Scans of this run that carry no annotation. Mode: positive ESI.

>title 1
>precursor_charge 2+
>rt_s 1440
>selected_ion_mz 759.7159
(59.0605, 999) (74.0964, 566) (105.0696, 269) (384.3281, 222) (385.3304, 246) (401.3513, 116) (402.3570, 102) (414.3726, 220)
(415.3755, 262) (484.3948, 90)
//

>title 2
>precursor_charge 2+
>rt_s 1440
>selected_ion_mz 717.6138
(105.0698, 973) (131.0853, 271) (372.3254, 248) (384.3257, 999) (385.3287, 227) (386.3407, 340) (387.3455, 394) (399.3337, 220)
(401.3519, 381) (417.3472, 324)
//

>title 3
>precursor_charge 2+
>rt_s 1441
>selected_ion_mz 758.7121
(58.0652, 120) (74.0963, 999) (105.0698, 483) (117.0696, 105) (131.0856, 99) (384.3254, 564) (386.3406, 123) (401.3513, 298)
(414.3725, 691) (431.3959, 131)
//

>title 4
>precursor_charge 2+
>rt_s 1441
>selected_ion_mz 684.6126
(100.1118, 279) (105.0697, 580) (131.0853, 254) (382.3851, 399) (383.3896, 420) (384.3250, 840) (385.3288, 999) (401.3527, 265)
(402.3544, 280) (648.6392, 540)
//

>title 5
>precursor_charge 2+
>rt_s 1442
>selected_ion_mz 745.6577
(60.0811, 146) (105.0697, 511) (131.0854, 231) (384.3254, 999) (385.3286, 370) (386.3416, 369) (387.3445, 465) (401.3536, 579)
(402.3550, 202) (665.6025, 175)
//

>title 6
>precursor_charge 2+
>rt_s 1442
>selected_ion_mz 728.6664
(105.0699, 370) (117.0698, 104) (131.0855, 233) (145.1006, 78) (355.2982, 130) (384.3255, 999) (386.3416, 310) (401.3513, 468)
(403.3639, 62) (665.5974, 61)
//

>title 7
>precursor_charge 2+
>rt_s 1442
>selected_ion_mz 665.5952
(83.0855, 47) (100.1119, 982) (117.1385, 203) (364.3561, 215) (366.3726, 229) (381.3833, 958) (383.3986, 999) (647.6436, 683)
//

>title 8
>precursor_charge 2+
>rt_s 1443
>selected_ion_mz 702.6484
(105.0698, 380) (117.0698, 184) (131.0854, 258) (356.3018, 122) (358.3098, 197) (384.3256, 779) (385.3286, 999) (401.3521, 378)
(402.3553, 438) (666.6007, 118)
//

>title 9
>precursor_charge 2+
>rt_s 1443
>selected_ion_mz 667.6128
(100.1119, 551) (101.1151, 210) (105.0698, 859) (382.3857, 330) (383.3932, 353) (384.3262, 450) (384.4016, 280) (385.4050, 204)
(386.3409, 999) (649.6506, 454)
//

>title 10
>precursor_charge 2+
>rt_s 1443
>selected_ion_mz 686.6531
(105.0697, 859) (106.0731, 164) (122.0962, 155) (131.0853, 167) (384.3256, 367) (385.3286, 558) (386.3409, 891) (387.3442, 999)
(402.3552, 171) (404.3706, 167)
//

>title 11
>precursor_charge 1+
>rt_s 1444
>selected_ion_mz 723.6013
(54.0766, 16) (59.0493, 28) (59.0606, 19) (75.9714, 15) (167.9662, 19) (298.1927, 20) (432.3594, 21) (472.9550, 21)
(484.3801, 23) (723.5993, 999)
//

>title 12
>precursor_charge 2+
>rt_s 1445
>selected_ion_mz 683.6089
(100.1120, 579) (101.1154, 197) (105.0697, 295) (131.0854, 227) (381.3829, 412) (382.3864, 824) (383.3896, 570) (384.3254, 999)
(401.3524, 272) (647.6352, 850)
//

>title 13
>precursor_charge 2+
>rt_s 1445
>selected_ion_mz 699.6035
(105.0697, 851) (117.0696, 163) (131.0853, 222) (355.2968, 189) (382.3105, 396) (384.3248, 999) (399.3362, 248) (400.3571, 201)
(401.3503, 367) (417.3470, 160)
//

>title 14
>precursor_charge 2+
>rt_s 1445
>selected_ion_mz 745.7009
(105.0697, 426) (131.0853, 168) (355.3008, 145) (384.3253, 999) (385.3275, 290) (386.3421, 292) (387.3447, 391) (401.3528, 581)
(402.3559, 184) (665.5967, 212)
//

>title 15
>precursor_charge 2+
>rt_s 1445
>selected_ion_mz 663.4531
(57.0701, 74) (100.1120, 349) (364.3587, 194) (381.3828, 708) (383.1411, 238) (439.2025, 499) (495.2651, 999) (551.3275, 341)
(607.3858, 104) (645.6293, 267)
//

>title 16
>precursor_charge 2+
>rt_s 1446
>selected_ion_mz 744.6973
(59.0605, 87) (60.0809, 140) (105.0698, 539) (122.0965, 89) (131.0854, 142) (355.3004, 99) (384.3258, 793) (386.3412, 999)
(401.3515, 429) (403.3669, 278)
//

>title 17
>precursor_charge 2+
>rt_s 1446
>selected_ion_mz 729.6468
(105.0698, 536) (117.0697, 243) (131.0854, 332) (384.3256, 999) (385.3284, 236) (386.3415, 397) (401.3524, 483) (402.3556, 149)
(412.3574, 645) (429.3825, 241)
//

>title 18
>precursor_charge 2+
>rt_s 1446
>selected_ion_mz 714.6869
(105.0698, 546) (122.0966, 52) (131.0856, 54) (384.3270, 90) (385.3283, 72) (386.3412, 999) (403.3676, 159) (414.3730, 152)
(415.3760, 179)
//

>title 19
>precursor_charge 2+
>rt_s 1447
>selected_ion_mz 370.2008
(84.0807, 59) (86.0600, 33) (133.0644, 23) (198.1846, 38) (199.1884, 42) (222.1109, 24) (325.3296, 89) (328.1530, 104)
(352.1904, 31) (370.2005, 999)
//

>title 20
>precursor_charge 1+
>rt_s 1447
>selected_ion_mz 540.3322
(50.9217, 872) (51.9188, 699) (53.7828, 773) (63.1197, 883) (64.1605, 788) (100.5142, 912) (156.6150, 919) (192.5853, 971)
(258.4551, 999)
//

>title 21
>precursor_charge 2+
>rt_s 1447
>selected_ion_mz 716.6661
(105.0698, 473) (122.0967, 105) (131.0853, 98) (355.2987, 86) (358.3093, 176) (384.3256, 672) (386.3411, 999) (387.3441, 94)
(401.3521, 292) (403.3665, 209)
//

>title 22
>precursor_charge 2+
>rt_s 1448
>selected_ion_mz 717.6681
(105.0697, 999) (122.0961, 212) (131.0853, 231) (372.3245, 227) (384.3249, 879) (385.3285, 297) (386.3415, 265) (387.3443, 453)
(401.3523, 460) (417.3457, 288)
//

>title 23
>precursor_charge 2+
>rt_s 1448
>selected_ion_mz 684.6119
(100.1119, 306) (105.0697, 582) (117.0699, 229) (131.0852, 278) (382.3879, 411) (383.3899, 435) (384.3250, 776) (385.3281, 999)
(402.3548, 391) (648.6357, 395)
//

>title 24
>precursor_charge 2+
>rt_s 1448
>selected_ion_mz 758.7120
(58.0652, 71) (74.0963, 999) (105.0698, 439) (117.0693, 93) (131.0855, 114) (384.3254, 676) (386.3393, 179) (401.3524, 317)
(414.3721, 694) (431.3985, 151)
//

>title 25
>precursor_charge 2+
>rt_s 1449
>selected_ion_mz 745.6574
(105.0698, 415) (131.0853, 181) (355.2995, 156) (384.3250, 999) (385.3286, 334) (386.3409, 407) (387.3442, 444) (401.3523, 757)
(402.3540, 160) (665.5945, 188)
//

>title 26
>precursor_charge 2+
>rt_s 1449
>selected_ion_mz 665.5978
(83.0856, 50) (100.1119, 987) (117.1385, 207) (364.3562, 231) (366.3723, 241) (381.3833, 999) (383.3988, 937) (647.6439, 658)
//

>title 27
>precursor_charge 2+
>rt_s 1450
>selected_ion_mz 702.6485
(105.0698, 391) (117.0697, 155) (131.0854, 240) (355.2997, 134) (356.3025, 149) (358.3097, 155) (384.3255, 782) (385.3286, 999)
(401.3518, 373) (402.3553, 461)
//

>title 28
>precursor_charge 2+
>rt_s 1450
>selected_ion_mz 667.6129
(100.1121, 664) (105.0697, 996) (131.0856, 178) (382.3858, 387) (383.3930, 365) (384.3267, 506) (384.4016, 366) (385.4060, 247)
(386.3411, 999) (649.6507, 496)
//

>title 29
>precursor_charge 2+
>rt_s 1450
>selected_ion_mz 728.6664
(105.0698, 336) (117.0697, 139) (122.0961, 50) (131.0853, 181) (145.1014, 47) (355.2994, 169) (384.3252, 999) (386.3401, 296)
(401.3529, 473) (665.5975, 58)
//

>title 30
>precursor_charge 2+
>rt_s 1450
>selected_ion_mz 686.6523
(105.0697, 798) (106.0731, 165) (131.0853, 160) (384.3254, 338) (385.3288, 451) (386.3411, 788) (387.3443, 999) (402.3557, 153)
(403.3673, 121) (404.3715, 122)
//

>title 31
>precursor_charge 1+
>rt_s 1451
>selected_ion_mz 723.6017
(59.0492, 38) (59.0605, 22) (69.0712, 16) (91.9915, 39) (485.3414, 26) (713.6768, 21) (723.5994, 999)
//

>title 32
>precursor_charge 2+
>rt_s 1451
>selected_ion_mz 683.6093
(100.1119, 594) (101.1154, 183) (105.0698, 377) (365.3602, 195) (381.3834, 354) (382.3867, 818) (383.3896, 551) (384.3255, 999)
(401.3517, 266) (647.6349, 845)
//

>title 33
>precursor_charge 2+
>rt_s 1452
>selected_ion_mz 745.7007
(105.0699, 482) (131.0855, 133) (384.3254, 999) (385.3291, 346) (386.3406, 397) (387.3437, 472) (401.3529, 639) (402.3538, 135)
(404.3702, 137) (665.5989, 190)
//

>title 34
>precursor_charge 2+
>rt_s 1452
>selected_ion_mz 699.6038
(105.0698, 701) (122.0961, 185) (131.0855, 232) (355.2984, 158) (382.3096, 340) (384.3252, 999) (399.3369, 311) (400.3617, 242)
(401.3525, 371) (417.3464, 181)
//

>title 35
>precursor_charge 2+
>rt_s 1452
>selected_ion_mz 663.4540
(57.0700, 75) (100.1119, 415) (364.3586, 198) (381.3831, 771) (383.1384, 254) (439.2032, 627) (495.2653, 999) (551.3274, 410)
(607.3903, 96) (645.6306, 277)
//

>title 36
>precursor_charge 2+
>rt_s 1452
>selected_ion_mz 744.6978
(60.0809, 136) (105.0697, 486) (117.0698, 111) (131.0852, 105) (355.2967, 105) (384.3252, 767) (386.3412, 999) (399.3357, 89)
(401.3518, 380) (403.3669, 261)
//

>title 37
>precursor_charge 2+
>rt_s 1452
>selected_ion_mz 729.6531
(105.0698, 502) (117.0700, 257) (131.0853, 247) (355.2987, 138) (384.3256, 999) (385.3293, 234) (386.3412, 395) (401.3536, 409)
(412.3569, 551) (429.3833, 277)
//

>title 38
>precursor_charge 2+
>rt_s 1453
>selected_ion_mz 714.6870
(105.0698, 504) (122.0963, 78) (131.0854, 49) (384.3259, 102) (385.3298, 89) (386.3411, 999) (403.3676, 158) (414.3724, 135)
(415.3761, 172)
//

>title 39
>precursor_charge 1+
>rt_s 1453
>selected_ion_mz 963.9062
(100.1118, 405) (117.1382, 43) (364.3563, 240) (381.3831, 999) (645.6279, 814)
//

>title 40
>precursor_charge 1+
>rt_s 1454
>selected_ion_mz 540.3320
(101.0594, 999) (252.0744, 645) (469.2619, 869) (525.1147, 806)
//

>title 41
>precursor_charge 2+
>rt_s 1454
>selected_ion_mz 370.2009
(70.0651, 24) (84.0806, 73) (86.0600, 29) (133.0648, 41) (198.1857, 27) (199.1886, 41) (325.3295, 89) (328.1547, 124)
(352.1881, 26) (370.2007, 999)
//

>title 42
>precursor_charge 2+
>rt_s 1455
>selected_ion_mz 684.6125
(100.1120, 392) (105.0697, 639) (117.0699, 250) (131.0855, 232) (382.3864, 366) (383.3892, 433) (384.3264, 695) (385.3290, 999)
(402.3552, 353) (648.6388, 521)
//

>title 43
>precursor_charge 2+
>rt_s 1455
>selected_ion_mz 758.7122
(58.0652, 75) (74.0964, 999) (91.9915, 87) (105.0697, 511) (131.0855, 86) (384.3256, 772) (386.3413, 203) (401.3534, 364)
(414.3725, 806) (431.3985, 166)
//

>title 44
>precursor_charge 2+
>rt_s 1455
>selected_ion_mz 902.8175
(67.0542, 453) (69.0698, 345) (71.0855, 360) (81.0698, 404) (83.0854, 398) (95.0854, 759) (109.1012, 531) (577.5125, 483)
(601.5156, 340) (603.5341, 999)
//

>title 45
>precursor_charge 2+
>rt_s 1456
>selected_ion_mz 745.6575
(105.0697, 616) (117.0698, 162) (131.0853, 171) (355.3001, 218) (384.3262, 999) (385.3284, 375) (386.3413, 387) (387.3447, 546)
(401.3527, 709) (402.3553, 227)
//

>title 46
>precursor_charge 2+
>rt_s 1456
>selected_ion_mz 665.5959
(83.0855, 69) (100.1120, 990) (117.1384, 208) (364.3563, 244) (366.3725, 250) (381.3833, 978) (383.3989, 999) (647.6445, 664)
//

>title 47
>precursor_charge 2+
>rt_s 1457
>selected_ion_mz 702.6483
(105.0698, 410) (117.0698, 187) (131.0854, 274) (355.2991, 131) (356.3023, 131) (358.3096, 148) (384.3256, 777) (385.3289, 999)
(401.3517, 329) (402.3555, 455)
//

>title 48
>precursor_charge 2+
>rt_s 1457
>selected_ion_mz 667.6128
(100.1119, 531) (101.1153, 208) (105.0697, 999) (382.3868, 398) (383.3929, 369) (384.3262, 525) (384.4016, 479) (385.4052, 290)
(386.3411, 967) (649.6505, 538)
//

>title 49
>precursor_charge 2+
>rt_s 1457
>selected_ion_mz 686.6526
(105.0697, 868) (106.0731, 172) (117.0697, 145) (131.0854, 158) (384.3254, 377) (385.3287, 519) (386.3409, 889) (387.3443, 999)
(402.3557, 193) (404.3706, 144)
//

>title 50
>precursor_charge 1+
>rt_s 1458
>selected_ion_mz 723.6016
(56.0413, 14) (59.0492, 28) (59.0604, 25) (220.8794, 19) (342.1770, 16) (483.4961, 20) (723.5995, 999)
//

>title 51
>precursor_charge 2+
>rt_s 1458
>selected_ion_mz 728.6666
(105.0697, 385) (117.0704, 122) (122.0963, 85) (131.0852, 179) (145.1010, 72) (355.2988, 129) (382.3875, 78) (384.3251, 999)
(386.3399, 322) (401.3523, 587)
//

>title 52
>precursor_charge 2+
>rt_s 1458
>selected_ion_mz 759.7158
(59.0605, 999) (74.0963, 601) (105.0698, 294) (131.0850, 78) (384.3254, 203) (385.3275, 139) (401.3508, 103) (414.3726, 175)
(415.3757, 325) (432.4007, 116)
//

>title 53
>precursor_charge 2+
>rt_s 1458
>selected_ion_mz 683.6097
(100.1120, 589) (105.0698, 294) (117.0697, 176) (131.0854, 202) (381.3833, 360) (382.3865, 842) (383.3892, 533) (384.3255, 999)
(401.3523, 289) (647.6349, 788)
//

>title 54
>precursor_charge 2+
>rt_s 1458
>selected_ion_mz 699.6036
(105.0697, 700) (117.0696, 140) (131.0849, 219) (355.2979, 147) (382.3087, 352) (384.3253, 999) (399.3370, 247) (400.3618, 211)
(401.3528, 417) (417.3463, 158)
//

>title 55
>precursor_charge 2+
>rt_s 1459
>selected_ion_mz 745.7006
(105.0698, 463) (131.0854, 177) (355.2959, 197) (384.3254, 999) (385.3289, 287) (386.3401, 289) (387.3440, 412) (401.3519, 601)
(402.3550, 141) (665.5950, 175)
//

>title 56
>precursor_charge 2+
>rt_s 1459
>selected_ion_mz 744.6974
(59.0604, 90) (60.0809, 149) (105.0698, 480) (131.0858, 92) (355.2996, 133) (384.3256, 748) (386.3412, 999) (401.3521, 444)
(403.3687, 246) (667.6075, 109)
//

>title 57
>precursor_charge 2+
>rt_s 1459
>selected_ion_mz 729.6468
(105.0698, 530) (117.0696, 251) (131.0854, 388) (145.1013, 152) (384.3261, 999) (385.3287, 276) (386.3402, 338) (401.3521, 512)
(412.3564, 622) (429.3841, 331)
//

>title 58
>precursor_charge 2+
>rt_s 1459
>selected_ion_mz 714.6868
(105.0697, 656) (122.0962, 63) (131.0854, 53) (384.3254, 142) (385.3276, 100) (386.3409, 999) (403.3677, 171) (414.3724, 176)
(415.3761, 223)
//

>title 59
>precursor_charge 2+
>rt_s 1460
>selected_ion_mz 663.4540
(100.1118, 377) (327.0773, 74) (364.3578, 210) (381.3835, 701) (383.1400, 237) (439.2037, 552) (495.2654, 999) (551.3273, 420)
(607.3889, 103) (645.6284, 240)
//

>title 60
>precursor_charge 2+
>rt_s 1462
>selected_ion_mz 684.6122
(100.1120, 241) (105.0697, 477) (117.0696, 217) (131.0855, 349) (382.3866, 437) (383.3892, 471) (384.3257, 779) (385.3283, 999)
(402.3546, 317) (648.6368, 425)
//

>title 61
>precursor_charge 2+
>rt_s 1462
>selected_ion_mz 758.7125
(58.0652, 97) (74.0964, 999) (105.0698, 442) (131.0853, 141) (355.2982, 93) (384.3250, 623) (386.3392, 164) (401.3528, 325)
(414.3723, 699) (431.3983, 167)
//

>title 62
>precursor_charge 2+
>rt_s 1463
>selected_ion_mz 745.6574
(105.0698, 513) (117.0697, 149) (355.2992, 204) (384.3255, 999) (385.3280, 321) (386.3416, 421) (387.3438, 453) (401.3531, 698)
(402.3551, 198) (665.5979, 244)
//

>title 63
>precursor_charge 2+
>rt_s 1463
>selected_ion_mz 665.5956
(83.0855, 43) (100.1120, 924) (117.1385, 217) (364.3570, 222) (366.3727, 225) (381.3832, 992) (383.3988, 999) (647.6439, 651)
//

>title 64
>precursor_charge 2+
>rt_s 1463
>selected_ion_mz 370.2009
(84.0807, 92) (86.0602, 29) (107.0493, 29) (198.1851, 36) (199.1883, 38) (222.1116, 28) (325.3302, 76) (328.1542, 89)
(352.1901, 24) (370.2007, 999)
//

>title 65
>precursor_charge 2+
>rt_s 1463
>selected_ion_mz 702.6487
(105.0698, 386) (117.0698, 185) (131.0854, 251) (356.3029, 123) (358.3095, 144) (384.3254, 811) (385.3288, 999) (401.3518, 327)
(402.3556, 467) (666.5983, 149)
//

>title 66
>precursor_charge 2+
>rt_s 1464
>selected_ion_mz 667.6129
(100.1120, 542) (101.1153, 160) (105.0698, 846) (131.0855, 180) (382.3872, 264) (383.3925, 329) (384.3260, 490) (384.4013, 267)
(386.3409, 999) (649.6511, 469)
//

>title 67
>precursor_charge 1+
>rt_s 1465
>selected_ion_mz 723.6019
(51.0175, 14) (59.0493, 27) (59.0607, 19) (60.0808, 16) (159.0734, 19) (391.2684, 19) (423.2263, 20) (498.1369, 20)
(723.5994, 999)
//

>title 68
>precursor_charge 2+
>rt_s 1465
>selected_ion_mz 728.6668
(105.0699, 308) (117.0698, 137) (122.0965, 56) (131.0854, 119) (355.2987, 124) (384.3259, 999) (386.3408, 252) (401.3519, 463)
(647.6292, 96) (665.5960, 54)
//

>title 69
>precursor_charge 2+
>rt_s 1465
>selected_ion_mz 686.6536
(105.0697, 993) (106.0731, 178) (131.0853, 173) (384.3254, 392) (385.3286, 534) (386.3410, 964) (387.3443, 999) (402.3553, 196)
(403.3676, 146) (404.3707, 189)
//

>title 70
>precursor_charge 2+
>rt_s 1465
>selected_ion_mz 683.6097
(100.1120, 600) (101.1152, 227) (105.0698, 323) (365.3605, 260) (381.3835, 384) (382.3865, 878) (383.3899, 580) (384.3254, 999)
(401.3519, 315) (647.6354, 991)
//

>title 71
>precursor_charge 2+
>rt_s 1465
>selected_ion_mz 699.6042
(105.0698, 716) (117.0698, 192) (122.0962, 161) (131.0854, 282) (382.3091, 349) (384.3253, 999) (399.3370, 298) (400.3569, 184)
(401.3524, 403) (417.3465, 267)
//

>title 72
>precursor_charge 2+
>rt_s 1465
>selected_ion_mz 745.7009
(105.0698, 445) (131.0855, 159) (384.3253, 999) (385.3288, 348) (386.3412, 418) (387.3453, 440) (401.3524, 612) (402.3546, 147)
(404.3714, 175) (665.5942, 188)
//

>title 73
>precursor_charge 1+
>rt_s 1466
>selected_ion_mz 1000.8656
(91.9975, 821) (95.0853, 910) (97.1012, 705) (109.1014, 644) (341.3062, 671) (384.3198, 999) (592.4665, 827) (744.7279, 777)
(797.8455, 743)
//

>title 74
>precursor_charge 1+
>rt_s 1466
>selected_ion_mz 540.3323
(52.0308, 665) (53.6780, 846) (56.3045, 725) (112.2818, 826) (126.3184, 927) (215.2968, 999) (245.3710, 905) (440.2511, 975)
//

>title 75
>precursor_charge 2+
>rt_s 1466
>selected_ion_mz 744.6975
(60.0809, 129) (105.0698, 533) (122.0963, 119) (131.0854, 132) (355.2990, 125) (384.3257, 729) (386.3415, 999) (401.3522, 338)
(403.3677, 194) (667.6193, 93)
//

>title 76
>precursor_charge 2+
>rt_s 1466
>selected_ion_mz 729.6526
(105.0699, 621) (117.0699, 226) (131.0854, 369) (384.3257, 999) (385.3287, 263) (386.3410, 417) (401.3528, 494) (402.3549, 158)
(412.3574, 836) (429.3831, 327)
//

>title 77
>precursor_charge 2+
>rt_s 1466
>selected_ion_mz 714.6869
(105.0698, 544) (122.0963, 70) (131.0855, 47) (369.3520, 85) (384.3257, 108) (385.3294, 97) (386.3412, 999) (403.3680, 155)
(414.3710, 160) (415.3772, 150)
//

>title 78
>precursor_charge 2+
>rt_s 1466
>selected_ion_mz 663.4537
(57.0701, 66) (100.1118, 351) (364.3567, 153) (381.3832, 695) (383.1399, 187) (439.2021, 460) (495.2647, 999) (551.3272, 390)
(607.3883, 77) (645.6279, 207)
//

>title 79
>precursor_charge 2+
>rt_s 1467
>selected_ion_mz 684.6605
(100.1118, 313) (105.0696, 567) (117.0697, 307) (131.0857, 287) (382.3864, 475) (383.3896, 380) (384.3257, 842) (385.3289, 999)
(401.3543, 235) (648.6365, 416)
//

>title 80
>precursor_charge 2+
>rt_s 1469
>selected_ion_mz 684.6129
(100.1118, 317) (105.0698, 554) (131.0853, 299) (382.3874, 384) (383.3892, 361) (384.3261, 765) (385.3286, 999) (401.3525, 255)
(402.3552, 313) (648.6349, 460)
//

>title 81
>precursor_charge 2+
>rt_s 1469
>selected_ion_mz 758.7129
(74.0964, 999) (105.0698, 404) (122.0962, 78) (131.0856, 101) (355.3002, 92) (384.3256, 639) (386.3424, 177) (401.3534, 332)
(414.3723, 754) (431.3996, 180)
//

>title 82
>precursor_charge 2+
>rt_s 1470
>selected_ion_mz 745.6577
(60.0809, 153) (105.0698, 481) (131.0855, 162) (384.3257, 999) (385.3274, 328) (386.3409, 424) (387.3447, 431) (401.3528, 641)
(402.3548, 195) (665.5963, 214)
//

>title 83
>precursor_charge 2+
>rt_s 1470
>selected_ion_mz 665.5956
(83.0854, 41) (100.1120, 999) (117.1385, 223) (364.3565, 238) (366.3721, 242) (381.3832, 987) (383.3989, 939) (647.6442, 672)
//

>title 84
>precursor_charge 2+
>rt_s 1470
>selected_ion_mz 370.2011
(70.0651, 24) (84.0807, 81) (86.0599, 39) (107.0491, 30) (198.1855, 26) (199.1882, 32) (325.3282, 79) (328.1555, 97)
(352.1897, 35) (370.2008, 999)
//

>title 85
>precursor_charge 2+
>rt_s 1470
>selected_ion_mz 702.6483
(105.0698, 354) (117.0697, 215) (131.0854, 226) (355.2988, 134) (356.3025, 165) (358.3101, 184) (384.3256, 831) (385.3289, 999)
(401.3518, 377) (402.3552, 481)
//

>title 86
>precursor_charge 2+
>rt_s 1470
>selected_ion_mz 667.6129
(100.1119, 564) (105.0698, 758) (131.0853, 160) (382.3862, 310) (383.3922, 319) (384.3262, 527) (384.4021, 347) (385.4050, 210)
(386.3409, 999) (649.6500, 492)
//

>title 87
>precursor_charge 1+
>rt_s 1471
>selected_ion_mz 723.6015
(59.0493, 25) (59.0604, 42) (122.9610, 17) (200.0490, 18) (228.2501, 22) (277.9237, 19) (288.7045, 21) (301.2245, 27)
(570.6783, 25) (723.5986, 999)
//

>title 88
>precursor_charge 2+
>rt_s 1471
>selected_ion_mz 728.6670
(105.0697, 408) (117.0698, 130) (122.0964, 93) (131.0854, 160) (355.2969, 93) (382.3824, 66) (384.3248, 999) (386.3401, 323)
(401.3526, 446) (665.5960, 105)
//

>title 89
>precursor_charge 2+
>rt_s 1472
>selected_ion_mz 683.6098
(100.1120, 622) (101.1152, 211) (105.0698, 370) (131.0854, 251) (381.3832, 433) (382.3866, 870) (383.3893, 603) (384.3255, 999)
(401.3522, 335) (647.6348, 995)
//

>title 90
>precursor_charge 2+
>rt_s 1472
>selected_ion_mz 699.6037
(105.0698, 846) (117.0698, 214) (122.0963, 170) (131.0854, 308) (355.2981, 164) (382.3093, 316) (384.3253, 999) (399.3357, 300)
(400.3563, 205) (401.3543, 357)
//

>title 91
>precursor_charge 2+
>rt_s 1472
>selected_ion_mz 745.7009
(105.0698, 476) (117.0696, 151) (131.0854, 164) (384.3250, 999) (385.3293, 321) (386.3413, 334) (387.3446, 476) (401.3527, 531)
(402.3550, 203) (665.5971, 221)
//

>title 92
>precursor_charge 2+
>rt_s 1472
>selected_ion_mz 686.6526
(105.0698, 920) (106.0731, 138) (131.0855, 153) (384.3256, 373) (385.3288, 551) (386.3412, 823) (387.3445, 999) (402.3556, 129)
(403.3679, 118) (404.3708, 153)
//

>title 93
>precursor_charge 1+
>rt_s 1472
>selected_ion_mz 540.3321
(65.9009, 663) (133.0640, 999) (204.1250, 825) (215.2381, 778) (233.8707, 775) (273.9937, 685) (434.4390, 795) (481.9128, 793)
//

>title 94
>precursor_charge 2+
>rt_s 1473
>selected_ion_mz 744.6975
(59.0606, 102) (60.0810, 149) (105.0697, 461) (117.0697, 119) (131.0853, 151) (384.3255, 778) (386.3412, 999) (401.3526, 365)
(403.3679, 222) (667.6164, 100)
//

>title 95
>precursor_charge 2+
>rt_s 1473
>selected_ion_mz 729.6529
(105.0698, 506) (117.0702, 279) (131.0855, 330) (355.2993, 139) (384.3257, 999) (385.3288, 272) (386.3415, 380) (401.3514, 504)
(412.3568, 645) (429.3839, 298)
//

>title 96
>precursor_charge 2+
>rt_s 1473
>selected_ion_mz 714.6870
(105.0697, 537) (117.0695, 44) (122.0961, 67) (384.3249, 118) (385.3274, 105) (386.3410, 999) (401.3523, 53) (403.3675, 171)
(414.3718, 167) (415.3755, 171)
//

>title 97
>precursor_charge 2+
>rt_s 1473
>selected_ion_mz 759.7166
(58.0652, 106) (59.0606, 999) (74.0963, 826) (105.0696, 247) (384.3238, 268) (385.3278, 286) (401.3531, 131) (402.3553, 165)
(414.3715, 222) (415.3769, 361)
//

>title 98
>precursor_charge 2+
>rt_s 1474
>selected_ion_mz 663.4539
(57.0701, 56) (100.1121, 307) (364.3579, 105) (381.3831, 635) (383.1403, 145) (439.2029, 516) (495.2656, 999) (551.3282, 385)
(607.3879, 96) (645.6275, 233)
//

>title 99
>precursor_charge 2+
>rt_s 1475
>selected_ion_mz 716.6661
(105.0698, 615) (122.0963, 90) (131.0853, 147) (355.2990, 104) (358.3089, 210) (384.3256, 653) (386.3411, 999) (387.3438, 98)
(401.3517, 310) (403.3685, 233)
//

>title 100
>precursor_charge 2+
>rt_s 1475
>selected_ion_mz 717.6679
(105.0697, 948) (122.0961, 212) (131.0853, 270) (372.3258, 254) (384.3260, 999) (385.3291, 288) (386.3427, 295) (387.3434, 352)
(401.3521, 395) (417.3462, 234)
//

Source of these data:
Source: Homo sapiens
MS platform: Thermo Q Exactive Orbitrap
Sample: genotype: wild type; treatment: 13C3 serine tracer; method: reversed phase C30, positive mode; time: 24 hours; material: lung cancer cells; strain: A549
Title: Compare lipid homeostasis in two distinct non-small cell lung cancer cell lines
